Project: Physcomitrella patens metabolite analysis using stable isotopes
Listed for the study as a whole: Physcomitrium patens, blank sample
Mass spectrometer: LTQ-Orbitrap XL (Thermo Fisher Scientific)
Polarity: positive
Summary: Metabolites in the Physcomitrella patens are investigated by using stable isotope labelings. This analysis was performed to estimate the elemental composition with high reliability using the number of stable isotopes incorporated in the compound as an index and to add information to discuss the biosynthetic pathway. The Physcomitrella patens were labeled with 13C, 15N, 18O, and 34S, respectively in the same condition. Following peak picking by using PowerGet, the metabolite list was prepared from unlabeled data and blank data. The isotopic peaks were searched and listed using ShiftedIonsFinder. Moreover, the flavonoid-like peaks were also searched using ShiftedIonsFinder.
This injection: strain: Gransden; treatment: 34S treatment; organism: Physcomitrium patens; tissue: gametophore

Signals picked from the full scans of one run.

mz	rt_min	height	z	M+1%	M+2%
124.039	6.46	3.0e5	-	-	-
276.126	6.46	2.3e5	-	-	-
418.156	6.46	2.1e5	-	-	-
280.085	6.46	2.0e5	-	-	-
446.187	6.46	1.7e5	-	-	-
276.112	6.46	1.6e5	-	-	-
1114.892	6.46	1.5e5	2	91	-
745.272	6.46	1.4e5	-	-	-
523.187	6.49	6.4e5	1	20	-
321.104	6.49	5.7e5	1	9	-
116.045	6.49	5.5e5	-	-	-
388.181	6.49	5.0e5	1	16	-
1106.379	6.49	4.4e5	2	88	-
403.156	6.49	3.5e5	1	17	-
843.284	6.49	3.2e5	1	26	11
296.134	6.49	3.0e5	-	-	-
162.095	6.49	3.0e5	-	-	-
234.097	6.49	3.0e5	-	-	-
1187.406	6.49	1.8e5	-	-	-
847.293	6.49	1.7e5	-	-	-
223.092	6.49	1.5e5	-	-	-
307.102	6.49	1.5e5	-	-	-
1185.903	6.49	1.4e5	1	37	-
483.157	6.49	1.3e5	-	-	-
163.060	6.52	9.0e5	1	6	-
145.050	6.52	6.0e5	1	7	-
289.092	6.52	5.5e5	1	13	-
1027.357	6.52	3.5e5	1	43	13
361.134	6.52	3.5e5	1	10	-
127.039	6.52	3.4e5	-	-	-
272.088	6.52	2.5e5	-	-	-
144.066	6.52	1.8e5	-	-	-
259.081	6.52	1.6e5	-	-	-
196.060	6.55	3.4e5	-	-	-
255.098	6.55	2.9e5	-	-	-
220.064	6.55	2.7e5	-	-	-
222.060	6.55	1.9e5	-	-	-
491.191	6.55	1.6e5	-	-	-
330.097	6.55	1.3e5	-	-	-
162.076	6.55	1.3e5	-	-	-
299.127	6.58	2.7e5	-	-	-
357.133	6.58	2.7e5	-	-	-
415.120	6.58	1.5e5	-	-	-
417.116	6.58	1.5e5	-	-	-
344.075	6.58	1.5e5	-	-	-
819.190	6.60	6.6e5	1	29	18
1075.354	6.60	4.2e5	-	-	-
928.294	6.60	3.7e5	-	-	-
631.235	6.60	2.9e5	-	-	-
966.250	6.60	2.7e5	1	36	-
790.288	6.60	2.6e5	-	-	-
358.117	6.60	2.5e5	-	-	-
187.108	6.60	2.2e5	-	-	-
696.224	6.60	1.8e5	1	22	-
1038.341	6.60	1.7e5	1	46	-
551.205	6.60	1.7e5	-	-	-
450.154	6.60	1.5e5	-	-	-
733.237	6.63	6.4e5	1	25	-
376.127	6.63	6.0e5	1	14	-
204.087	6.63	5.8e5	-	-	-
471.176	6.63	4.7e5	1	17	-
771.193	6.63	4.0e5	1	24	11
386.159	6.63	3.3e5	1	11	-
750.264	6.63	2.9e5	1	26	-
1092.380	6.63	2.6e5	1	44	-
436.178	6.63	2.3e5	-	-	-
567.175	6.63	2.3e5	-	-	-
391.100	6.63	2.3e5	-	-	-
196.057	6.63	1.9e5	-	-	-
196.069	6.63	1.9e5	-	-	-
315.122	6.63	1.8e5	-	-	-
236.113	6.63	1.8e5	-	-	-
391.093	6.63	1.6e5	-	-	-
781.258	6.63	1.6e5	-	-	-
236.018	6.63	1.5e5	-	-	-
391.181	6.63	1.4e5	-	-	-
387.143	6.63	1.4e5	-	-	-
196.054	6.63	1.4e5	-	-	-
1113.310	6.63	1.3e5	-	-	-
134.081	6.66	6.6e5	-	-	-
586.202	6.66	5.7e5	1	24	-
458.144	6.66	5.3e5	-	-	-
343.117	6.66	4.6e5	-	-	-
417.136	6.66	4.0e5	-	-	-
263.087	6.66	3.9e5	-	-	-
419.132	6.66	3.9e5	-	-	-
918.253	6.66	3.9e5	1	38	10
594.200	6.66	2.9e5	-	-	-
460.168	6.66	2.5e5	1	16	-
342.133	6.66	2.5e5	-	-	-
271.096	6.66	1.9e5	-	-	-
714.235	6.66	1.9e5	1	26	-
928.319	6.66	1.8e5	-	-	-
520.170	6.66	1.8e5	1	18	-
283.132	6.66	1.6e5	-	-	-
538.180	6.69	8.9e5	1	18	4
186.076	6.69	4.9e5	-	-	-
353.156	6.69	3.6e5	-	-	-
733.262	6.69	3.5e5	1	27	-
400.139	6.69	2.9e5	1	26	-
717.260	6.69	2.6e5	1	21	-
667.229	6.69	2.3e5	1	29	-
605.204	6.69	2.2e5	-	-	-
1239.440	6.69	1.6e5	1	50	-
700.233	6.69	1.6e5	-	-	-
1059.376	6.69	1.5e5	1	35	-
738.189	6.69	1.4e5	-	-	-
685.240	6.72	8.2e5	1	27	6
522.203	6.72	5.7e5	1	22	-
864.320	6.72	4.2e5	1	29	-
543.132	6.72	2.7e5	-	-	-
847.293	6.72	2.3e5	1	34	-
587.230	6.72	2.1e5	-	-	-
344.127	6.72	1.9e5	-	-	-
885.249	6.72	1.8e5	1	33	-
618.235	6.72	1.8e5	-	-	-
546.203	6.72	1.7e5	-	-	-
1206.437	6.72	1.3e5	-	-	-
519.178	6.75	7.0e5	1	19	-
723.196	6.75	5.8e5	1	29	-
505.176	6.75	5.7e5	-	-	-
1044.383	6.75	5.3e5	1	40	16
178.107	6.75	2.7e5	-	-	-
1065.313	6.75	1.9e5	-	-	-
490.177	6.75	1.3e5	-	-	-
783.217	6.75	1.3e5	-	-	-
322.143	6.78	6.8e5	-	-	-
295.096	6.78	4.7e5	-	-	-
324.139	6.78	3.6e5	-	-	-
487.166	6.78	3.2e5	1	19	-
263.016	6.78	3.2e5	-	-	-
829.282	6.78	3.1e5	1	36	-
242.087	6.78	2.9e5	-	-	-
649.219	6.78	2.7e5	1	29	-
297.092	6.78	2.5e5	-	-	-
846.309	6.78	1.5e5	-	-	-
231.613	6.81	9.0e5	-	-	-
462.220	6.81	6.0e5	-	-	-
491.191	6.81	6.0e5	1	19	-
262.103	6.81	4.0e5	-	-	-
101.059	6.81	3.6e5	-	-	-
374.166	6.81	2.9e5	-	-	-
604.220	6.81	2.3e5	-	-	-
684.256	6.81	1.6e5	-	-	-
340.160	6.81	1.5e5	-	-	-
173.092	6.81	1.2e5	-	-	-
238.038	6.84	9.2e5	-	-	-
240.034	6.84	7.3e5	-	-	-
258.108	6.84	5.3e5	-	-	-
175.108	6.84	4.8e5	-	-	-
388.164	6.84	4.7e5	-	-	-
207.106	6.84	4.1e5	-	-	-
472.160	6.84	3.2e5	-	-	-
451.138	6.84	2.9e5	-	-	-
233.124	6.84	2.6e5	-	-	-
364.135	6.84	1.8e5	-	-	-
566.165	6.86	8.4e5	1	17	107
297.192	6.86	7.5e5	-	-	-
142.092	6.86	6.6e5	-	-	-
174.076	6.86	6.2e5	-	-	-
203.103	6.86	6.2e5	-	-	-
189.123	6.86	6.1e5	-	-	-
263.124	6.86	5.3e5	-	-	-
180.127	6.86	5.2e5	-	-	-
244.093	6.86	5.1e5	-	-	-
283.176	6.86	5.0e5	-	-	-
146.092	6.86	4.5e5	-	-	-
320.145	6.86	4.4e5	-	-	-
217.118	6.86	4.0e5	-	-	-
386.148	6.86	3.9e5	-	-	-
310.150	6.86	3.7e5	-	-	-
228.098	6.86	3.3e5	-	-	-
224.059	6.86	3.1e5	-	-	-
136.062	6.86	3.0e5	-	-	-
557.183	6.86	3.0e5	-	-	-
619.219	6.86	3.0e5	1	24	-
112.051	6.86	2.7e5	-	-	-
226.055	6.86	2.6e5	-	-	-
330.139	6.86	2.6e5	-	-	-
305.146	6.86	2.2e5	-	-	-
342.122	6.86	2.2e5	-	-	-
562.247	6.86	2.1e5	-	-	-
130.097	6.86	2.1e5	-	-	-
248.113	6.86	2.0e5	-	-	-
587.194	6.86	2.0e5	-	-	-
273.154	6.86	2.0e5	-	-	-
162.076	6.86	2.0e5	-	-	-
534.149	6.86	1.9e5	-	-	-
217.129	6.86	1.9e5	-	-	-
301.114	6.86	1.8e5	-	-	-
257.078	6.86	1.8e5	-	-	-
346.148	6.86	1.7e5	-	-	-
369.113	6.86	1.7e5	-	-	-
174.087	6.86	1.7e5	-	-	-
187.108	6.86	1.7e5	-	-	-
586.191	6.86	1.5e5	-	-	-
334.124	6.86	1.5e5	-	-	-
295.102	6.86	1.5e5	-	-	-
202.597	6.86	1.4e5	-	-	-
175.139	6.86	1.4e5	-	-	-
